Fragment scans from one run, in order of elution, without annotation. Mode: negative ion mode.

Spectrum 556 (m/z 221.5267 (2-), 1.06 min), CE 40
|mass/charge|Int.|
|---:|---:|
|192.9284|100|
|217.6258|55|
|174.9183|48|
|206.0241|22|
|217.6520|19|
|202.9151|15|
|190.9993|14|
|202.8880|14|
|113.0015|14|
|300.9770|13|
|398.9665|12|
|304.7217|12|
|301.0122|12|
|193.9299|12|
|276.5622|12|
|121.1752|11|
|172.9053|11|
|410.2316|11|
|92.9953|11|
|136.5883|11|
|62.3789|11|
|55.1214|10|
|52.0145|10|
|186.9395|10|
|177.5205|9|
|65.0823|9|

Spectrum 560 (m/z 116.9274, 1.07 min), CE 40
|mass/charge|Int.|
|---:|---:|
|116.9273|100|
|62.3799|20|
|84.3494|17|
|77.2389|14|

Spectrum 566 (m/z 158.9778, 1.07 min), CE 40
|mass/charge|Int.|
|---:|---:|
|130.9827|100|
|102.9876|31|
|86.9927|13|
|114.9876|9|
|158.9776|7|
|70.9978|6|

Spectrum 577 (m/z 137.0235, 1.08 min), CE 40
|mass/charge|Int.|
|---:|---:|
|73.8059|100|
|97.2735|96|
|62.3498|89|
|124.4099|84|
|117.9312|82|
|109.3093|81|
|75.8180|80|
|56.5022|74|

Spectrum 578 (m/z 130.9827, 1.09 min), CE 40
|mass/charge|Int.|
|---:|---:|
|62.3757|100|
|80.2508|100|
|83.7734|93|
|53.9600|87|
|59.5086|82|

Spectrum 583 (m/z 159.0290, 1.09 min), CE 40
|mass/charge|Int.|
|---:|---:|
|130.9826|100|
|102.9876|30|
|86.9926|14|
|114.9876|13|
|70.9977|7|

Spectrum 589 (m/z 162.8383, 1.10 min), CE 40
|mass/charge|Int.|
|---:|---:|
|162.8384|100|
|118.9918|1|
|119.0503|1|
|93.0343|1|
|134.9860|1|
|130.8689|1|
|132.9816|1|

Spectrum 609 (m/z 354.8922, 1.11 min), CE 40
|mass/charge|Int.|
|---:|---:|
|217.1059|100|
|308.8907|46|
|236.9037|45|
|280.8948|33|
|301.0015|23|
|192.9130|23|
|326.8982|21|
|230.9308|16|
|184.9245|16|
|150.9157|15|
|232.0011|15|
|55.9936|14|
|60.8866|14|
|282.9050|14|
|274.1827|12|
|251.2233|12|
|249.0269|12|
|54.9504|12|
|81.0597|12|

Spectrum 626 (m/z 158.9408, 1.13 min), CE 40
|mass/charge|Int.|
|---:|---:|
|130.9826|100|
|114.9876|39|
|86.9926|23|
|102.9876|23|
|70.9977|13|

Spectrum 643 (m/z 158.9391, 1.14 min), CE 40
|mass/charge|Int.|
|---:|---:|
|130.9827|100|
|114.9876|38|
|102.9876|25|
|86.9927|22|
|70.9977|12|

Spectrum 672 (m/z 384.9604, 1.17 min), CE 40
|mass/charge|Int.|
|---:|---:|
|270.9798|100|
|156.9988|59|
|129.0036|36|
|226.9923|22|
|242.9880|19|
|301.0074|19|
|384.9587|11|
|300.9663|10|
|270.9490|9|
|188.9740|6|
|301.8808|6|
|61.9669|6|

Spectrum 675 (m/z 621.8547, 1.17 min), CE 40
|mass/charge|Int.|
|---:|---:|
|215.0660|100|
|300.9915|34|
|215.0911|28|
|62.4080|16|
|285.4656|13|
|183.6717|13|
|76.7771|13|
|99.6342|12|
|74.8337|12|
|237.3935|11|

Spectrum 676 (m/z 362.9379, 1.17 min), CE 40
|mass/charge|Int.|
|---:|---:|
|248.9588|100|
|300.9825|85|
|246.9641|73|
|362.9325|61|
|294.9501|55|
|132.9799|48|
|104.9838|36|
|158.9789|28|
|99.9251|25|
|220.9650|24|
|114.9887|24|
|148.9498|23|
|204.9697|22|
|192.9703|22|
|352.9409|21|
|324.9547|21|
|218.7904|21|
|106.9813|20|
|226.9683|19|
|268.9613|18|
|80.8782|18|

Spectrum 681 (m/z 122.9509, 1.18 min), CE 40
|mass/charge|Int.|
|---:|---:|
|62.3920|100|
|56.9496|56|
|82.2693|54|
|59.0136|51|
|98.5911|50|
|119.4741|50|

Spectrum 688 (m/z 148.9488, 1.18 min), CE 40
|mass/charge|Int.|
|---:|---:|
|62.3780|100|
|86.1870|99|
|77.0130|90|
|110.4936|86|

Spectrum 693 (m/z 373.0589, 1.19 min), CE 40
|mass/charge|Int.|
|---:|---:|
|158.9778|100|
|130.9827|54|
|259.0786|24|
|174.9552|23|
|214.2403|23|
|231.0833|17|
|288.9375|16|
|373.0584|14|
|114.9874|14|
|146.9604|14|
|102.9876|8|
|157.9932|8|
|300.9961|8|
|86.9935|6|
|214.2146|6|
|145.0990|4|

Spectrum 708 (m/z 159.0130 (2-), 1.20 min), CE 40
|mass/charge|Int.|
|---:|---:|
|130.9826|100|
|114.9876|37|
|102.9875|21|
|86.9926|17|
|70.9977|9|

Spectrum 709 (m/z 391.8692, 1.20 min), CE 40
|mass/charge|Int.|
|---:|---:|
|301.0021|100|
|158.9789|58|
|263.9198|54|
|224.0382|35|
|114.9888|27|
|293.7525|25|
|156.9703|25|
|137.0955|25|
|82.9101|23|
|108.9960|23|
|83.0721|22|

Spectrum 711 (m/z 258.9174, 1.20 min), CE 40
|mass/charge|Int.|
|---:|---:|
|174.9554|100|
|146.9602|68|
|231.0835|45|
|157.9937|28|
|145.0973|21|
|118.9652|16|
|78.9579|11|
|214.0566|10|
|203.0909|6|
|139.9844|6|
|111.9891|5|
|211.0603|5|
|129.9996|3|
|102.9483|3|

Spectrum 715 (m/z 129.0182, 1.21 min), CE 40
|mass/charge|Int.|
|---:|---:|
|63.6207|100|
|62.3955|86|
|61.5270|83|
|86.6371|82|
|74.2349|79|

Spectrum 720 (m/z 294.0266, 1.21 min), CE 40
|mass/charge|Int.|
|---:|---:|
|204.0343|100|
|248.0245|96|
|74.8996|54|
|241.1067|51|

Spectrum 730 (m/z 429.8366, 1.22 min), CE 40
|mass/charge|Int.|
|---:|---:|
|214.1084|100|
|193.9265|36|
|301.0037|30|
|149.9375|21|
|214.0831|18|
|261.9164|16|
|91.9308|12|
|291.1432|10|
|147.9213|8|
|166.1213|7|

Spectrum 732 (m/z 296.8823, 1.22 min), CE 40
|mass/charge|Int.|
|---:|---:|
|128.9585|100|

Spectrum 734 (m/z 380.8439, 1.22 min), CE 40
|mass/charge|Int.|
|---:|---:|
|128.9585|100|
|212.9203|6|

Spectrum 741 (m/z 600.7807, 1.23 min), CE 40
|mass/charge|Int.|
|---:|---:|
|300.9955|100|
|112.9855|75|
|549.0165|34|
|181.9403|30|

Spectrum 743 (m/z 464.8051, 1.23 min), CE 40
|mass/charge|Int.|
|---:|---:|
|128.9586|100|
|212.9205|11|
|296.8824|6|
|300.9911|4|

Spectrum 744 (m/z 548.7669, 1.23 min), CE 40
|mass/charge|Int.|
|---:|---:|
|128.9586|100|
|296.8823|25|
|212.9205|15|
|300.9778|3|

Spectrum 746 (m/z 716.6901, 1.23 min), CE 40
|mass/charge|Int.|
|---:|---:|
|128.9585|100|
|300.9703|84|
|301.0133|83|
|710.7955|46|
|296.8868|44|
|146.1297|22|
|513.9725|21|
|138.9202|21|
|73.0133|18|

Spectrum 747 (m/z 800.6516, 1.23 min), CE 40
|mass/charge|Int.|
|---:|---:|
|301.0002|100|
|128.9603|48|
|437.7153|36|
|376.7646|29|

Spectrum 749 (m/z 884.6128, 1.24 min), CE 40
|mass/charge|Int.|
|---:|---:|
|296.8838|100|
|128.9593|97|
|300.9990|94|
|487.7945|84|
|123.0122|81|
|505.2231|80|
|366.4045|70|

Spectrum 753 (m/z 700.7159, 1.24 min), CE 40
|mass/charge|Int.|
|---:|---:|
|220.0802|100|
|112.9856|75|
|280.9112|48|
|676.6107|24|
|214.1434|24|
|236.8059|23|
|166.8047|22|
|163.9580|20|

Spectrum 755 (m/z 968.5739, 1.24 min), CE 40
|mass/charge|Int.|
|---:|---:|
|300.9966|100|
|128.9594|26|
|709.5677|25|
|128.5039|14|
|115.2705|14|
|88.3027|12|
|94.8219|12|

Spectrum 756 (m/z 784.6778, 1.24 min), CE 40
|mass/charge|Int.|
|---:|---:|
|301.0090|100|
|300.9675|64|
|709.7731|45|
|112.9851|32|
|489.9556|25|
|528.6384|23|
|709.6544|23|
|774.6425|22|
|717.6574|22|
|105.0507|21|
|185.8170|21|
|318.7150|21|
|188.9742|21|

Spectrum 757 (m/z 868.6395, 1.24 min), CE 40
|mass/charge|Int.|
|---:|---:|
|300.9729|100|
|301.0156|54|
|710.9803|35|
|710.8486|27|
|824.1670|22|
|633.4363|18|
|135.8928|17|
|67.9014|17|
|649.1749|17|
|791.0068|17|
|121.0364|16|
|312.0588|15|
|252.1504|15|

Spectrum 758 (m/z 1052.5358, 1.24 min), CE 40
|mass/charge|Int.|
|---:|---:|
|216.9968|100|
|217.0234|91|
|300.9977|67|
|128.9596|47|
|879.5168|33|
|282.0917|31|
|592.1897|25|

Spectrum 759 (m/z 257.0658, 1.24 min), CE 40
|mass/charge|Int.|
|---:|---:|
|131.0817|100|
|173.1037|77|
|156.0768|4|

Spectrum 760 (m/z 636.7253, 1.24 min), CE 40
|mass/charge|Int.|
|---:|---:|
|300.9950|100|
|131.0467|40|
|128.9595|39|
|215.0087|30|
|384.9391|18|
|293.8311|17|
|544.8270|16|
|303.2220|16|
|384.2064|15|
|83.1048|14|

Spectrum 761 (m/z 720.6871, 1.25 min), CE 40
|mass/charge|Int.|
|---:|---:|
|300.9842|100|
|128.9598|59|
|709.6172|42|
|57.9698|34|
|135.9222|32|
|131.0461|32|
|227.8044|31|
|183.7900|30|

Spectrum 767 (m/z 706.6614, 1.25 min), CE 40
|mass/charge|Int.|
|---:|---:|
|300.9757|100|
|301.0180|36|
|118.9304|31|
|286.8558|22|
|187.9371|20|
|110.8412|19|
|224.8935|19|
|159.1903|19|
|76.0634|17|
|57.0241|16|

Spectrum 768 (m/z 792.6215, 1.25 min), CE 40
|mass/charge|Int.|
|---:|---:|
|300.9944|100|
|710.5675|35|
|199.0115|14|
|590.0635|13|

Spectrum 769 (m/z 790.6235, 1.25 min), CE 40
|mass/charge|Int.|
|---:|---:|
|300.9965|100|
|711.3134|34|
|560.9221|20|
|265.9718|16|
|215.8521|16|
|114.9722|15|
|142.9993|15|
|73.9884|14|

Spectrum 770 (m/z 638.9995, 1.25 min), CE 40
|mass/charge|Int.|
|---:|---:|
|300.9766|100|
|301.0184|30|
|128.9595|28|
|579.8192|18|
|160.2055|17|
|338.8179|17|
|131.0462|16|
|222.0635|16|
|356.3146|16|
|159.0999|14|

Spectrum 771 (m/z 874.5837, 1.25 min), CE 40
|mass/charge|Int.|
|---:|---:|
|300.9895|100|
|710.7887|29|
|819.8115|15|
|97.1078|14|

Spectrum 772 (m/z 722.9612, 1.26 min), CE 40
|mass/charge|Int.|
|---:|---:|
|301.0139|100|
|300.9653|93|
|308.9055|67|
|129.9896|62|
|78.0399|51|
|504.6650|50|
|145.0979|48|
|114.0964|45|

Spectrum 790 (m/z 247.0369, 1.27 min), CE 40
|mass/charge|Int.|
|---:|---:|
|131.0816|100|
|173.1037|81|
|110.8980|26|
|214.2461|13|
|96.9687|7|
|78.9580|6|
|247.0408|6|
|211.0843|5|
|170.9907|5|
|214.2723|5|
|156.0793|4|

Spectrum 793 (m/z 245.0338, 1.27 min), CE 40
|mass/charge|Int.|
|---:|---:|
|152.9950|100|
|78.9579|79|
|171.0055|48|
|108.9009|11|
|96.9684|10|
|94.9797|10|
|94.9240|4|
|80.9640|3|

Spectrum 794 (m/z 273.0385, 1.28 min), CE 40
|mass/charge|Int.|
|---:|---:|
|273.0384|100|
|110.9842|41|
|78.9579|39|
|241.0122|14|
|96.9698|7|
|112.8967|4|
|110.8987|4|
|166.1734|3|

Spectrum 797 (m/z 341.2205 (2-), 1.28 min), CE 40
|mass/charge|Int.|
|---:|---:|
|179.0554|100|
|89.0232|99|
|59.0126|84|
|161.0448|58|
|101.0232|52|
|71.0126|50|
|119.0339|30|
|113.0234|28|
|87.0076|18|
|143.0340|18|
|85.0284|17|
|125.0234|12|
|131.0352|6|
|215.3855|6|
|73.0285|5|
|149.0446|5|
|83.0134|5|
|131.0467|4|
|108.9020|4|
|99.0086|3|
|97.0293|3|
|281.0908|3|

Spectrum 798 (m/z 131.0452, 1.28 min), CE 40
|mass/charge|Int.|
|---:|---:|
|89.8325|100|
|62.3716|97|
|59.5648|95|
|62.2638|88|

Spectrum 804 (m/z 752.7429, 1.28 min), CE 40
|mass/charge|Int.|
|---:|---:|
|301.0005|100|
|79.1144|56|
|551.2631|51|
|522.9875|50|
|215.7459|49|
|230.2791|47|
|123.9510|43|
|59.0902|41|

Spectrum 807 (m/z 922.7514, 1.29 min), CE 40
|mass/charge|Int.|
|---:|---:|
|301.0073|100|
|300.9540|48|
|304.2268|37|
|194.2248|31|
|114.9375|30|
|73.0194|26|

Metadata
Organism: Triticum aestivum
Acquired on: Thermo Q Exactive HF-X Orbitrap
Study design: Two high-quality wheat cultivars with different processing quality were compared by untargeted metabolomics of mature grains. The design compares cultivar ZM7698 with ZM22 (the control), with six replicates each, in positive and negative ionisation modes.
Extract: 80% methanol
Material: grain
Strain: Zhengmai 7698
Method: negative polarity, C18
Run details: chromatography: Reversed phase; Thermo Hypersil GOLD C18 (100 x 2.1mm, 1.9um)
Title: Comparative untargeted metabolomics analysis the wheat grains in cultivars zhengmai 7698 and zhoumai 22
